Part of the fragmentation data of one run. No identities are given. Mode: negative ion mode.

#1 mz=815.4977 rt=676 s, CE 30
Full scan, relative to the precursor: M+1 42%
(815.4973; 100)

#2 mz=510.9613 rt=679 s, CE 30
(431.0044; 100)

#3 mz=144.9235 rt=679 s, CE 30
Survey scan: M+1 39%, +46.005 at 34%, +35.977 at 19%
(100.9329; 100)

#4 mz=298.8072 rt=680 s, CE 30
(126.9049; 100)
(280.8633; 18)
(259.0012; 12)

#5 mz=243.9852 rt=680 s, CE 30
(126.1904; 100)

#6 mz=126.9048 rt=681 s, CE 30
(126.9040; 100)

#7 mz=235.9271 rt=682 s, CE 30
(102.9491; 100)

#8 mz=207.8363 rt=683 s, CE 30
(127.8706; 100)

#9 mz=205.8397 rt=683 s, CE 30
(125.8727; 100)

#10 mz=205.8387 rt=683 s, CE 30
(125.8719; 100)

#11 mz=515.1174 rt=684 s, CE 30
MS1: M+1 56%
(191.0579; 100)

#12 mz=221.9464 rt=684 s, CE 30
(101.9407; 100)
(168.8619; 49)

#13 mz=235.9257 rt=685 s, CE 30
(102.9496; 100)

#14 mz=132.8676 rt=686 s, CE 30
(100.0970; 100)

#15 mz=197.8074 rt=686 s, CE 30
(162.8395; 100)

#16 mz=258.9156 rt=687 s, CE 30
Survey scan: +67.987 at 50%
(102.9477; 100)

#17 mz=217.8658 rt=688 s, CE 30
(128.8778; 100)
(127.8698; 58)

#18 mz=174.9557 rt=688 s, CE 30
(137.4268; 100)

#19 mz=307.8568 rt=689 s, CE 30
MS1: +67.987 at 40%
(173.8707; 100)

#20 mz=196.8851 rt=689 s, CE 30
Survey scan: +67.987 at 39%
(152.8955; 100)

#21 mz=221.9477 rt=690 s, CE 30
(101.9408; 100)

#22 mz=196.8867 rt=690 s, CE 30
(152.8955; 100)

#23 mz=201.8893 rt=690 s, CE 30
(125.8735; 100)
(126.8822; 83)

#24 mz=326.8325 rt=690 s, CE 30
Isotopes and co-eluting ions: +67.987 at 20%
(102.9482; 100)
(136.9095; 60)

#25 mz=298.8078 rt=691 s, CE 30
(126.9042; 100)
(162.8379; 32)
(208.1903; 14)

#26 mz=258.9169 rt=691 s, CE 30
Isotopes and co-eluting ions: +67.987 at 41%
(102.9482; 100)

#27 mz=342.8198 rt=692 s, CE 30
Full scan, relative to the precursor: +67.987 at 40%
(152.8949; 100)

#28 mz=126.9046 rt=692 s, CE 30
(126.9053; 100)

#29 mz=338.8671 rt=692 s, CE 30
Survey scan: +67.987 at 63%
(102.9478; 100)

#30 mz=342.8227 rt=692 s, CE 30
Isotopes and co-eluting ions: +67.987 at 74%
(152.8956; 100)
(208.8392; 30)

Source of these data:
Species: Ipomoea batatas
Instrument: Shimadzu LCMS-9030
Study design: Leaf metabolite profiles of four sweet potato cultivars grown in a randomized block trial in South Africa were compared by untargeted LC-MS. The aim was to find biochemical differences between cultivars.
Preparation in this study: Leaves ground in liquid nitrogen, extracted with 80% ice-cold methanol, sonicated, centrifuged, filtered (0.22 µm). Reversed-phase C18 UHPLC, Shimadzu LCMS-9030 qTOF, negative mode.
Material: leaves
Method: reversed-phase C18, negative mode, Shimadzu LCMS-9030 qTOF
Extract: 80% methanol
Strain: Atacama
Data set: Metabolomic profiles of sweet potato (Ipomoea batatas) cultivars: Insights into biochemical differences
